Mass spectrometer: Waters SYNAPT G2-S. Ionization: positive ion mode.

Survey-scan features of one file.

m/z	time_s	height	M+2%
663.456	772	6.5e2	-
857.595	772	6.3e2	-
699.509	772	6.0e2	-
139.989	775	3.8e3	-
610.579	775	2.1e3	-
297.242	775	1.7e3	-
565.366	775	1.4e3	-
581.342	775	1.3e3	-
632.477	775	1.3e3	-
525.373	775	1.2e3	-
251.048	775	1.2e3	-
718.538	775	9.8e2	-
140.119	775	9.0e2	-
942.704	775	8.8e2	-
741.570	775	7.8e2	-
99.513	775	7.6e2	-
787.605	775	7.3e2	-
787.567	775	6.5e2	-
637.563	775	6.0e2	-
97.969	778	2.9e3	-
113.965	778	2.0e3	-
141.959	778	1.4e3	-
96.962	778	1.2e3	-
957.693	778	8.7e2	-
659.499	778	8.7e2	-
567.382	778	8.4e2	-
122.965	778	8.4e2	-
99.970	778	8.3e2	-
721.522	778	7.6e2	-
357.241	778	7.1e2	-
125.108	778	6.4e2	-
780.637	778	6.3e2	-
675.529	778	5.6e2	-
121.077	778	5.5e2	-
457.274	780	8.4e2	-
743.519	780	7.4e2	-
956.666	780	7.2e2	-
583.357	780	6.2e2	-
103.956	780	5.6e2	-
724.616	780	5.5e2	-
631.473	782	3.3e3	-
791.556	782	1.3e3	-
620.535	782	9.6e2	-
840.643	782	9.5e2	-
720.545	782	7.9e2	-
776.575	782	7.5e2	-
771.613	782	7.4e2	-
710.594	782	6.9e2	-
801.586	782	6.5e2	-
535.401	782	6.4e2	-
90.508	782	6.0e2	-
747.557	782	6.0e2	-
407.337	782	5.7e2	-
313.275	784	2.4e3	-
100.958	784	2.4e3	-
124.965	784	1.3e3	-
721.581	784	1.1e3	-
937.656	784	1.1e3	-
363.312	784	1.1e3	-
143.960	784	7.7e2	-
965.712	784	7.6e2	-
786.596	784	6.6e2	-
731.580	784	6.2e2	-
128.119	784	5.9e2	-
901.711	784	5.9e2	-
773.535	784	5.8e2	-
917.691	784	5.3e2	-
575.505	786	7.2e3	-
98.962	786	5.7e3	-
615.498	786	3.8e3	-
141.984	786	1.8e3	-
791.546	786	1.7e3	-
703.565	786	1.6e3	-
752.592	786	9.5e2	-
853.612	786	9.3e2	-
944.723	786	9.0e2	-
913.667	786	8.7e2	52
943.724	786	8.6e2	-
745.597	786	6.8e2	-
140.995	786	6.2e2	-
958.699	786	5.4e2	-
507.370	786	5.3e2	-
522.599	788	4.0e3	-
589.462	788	1.7e3	-
150.103	788	1.6e3	-
695.567	788	1.3e3	-
953.660	788	9.9e2	-
817.560	788	9.2e2	-
883.702	788	8.7e2	-
703.492	788	8.0e2	-
899.693	788	7.5e2	-
453.787	788	7.4e2	-
762.581	788	6.8e2	-
754.610	788	6.0e2	-
854.603	788	6.0e2	-
98.072	788	6.0e2	-
684.507	788	5.9e2	-
589.486	788	5.8e2	-
773.581	788	5.8e2	-
843.626	788	5.8e2	-
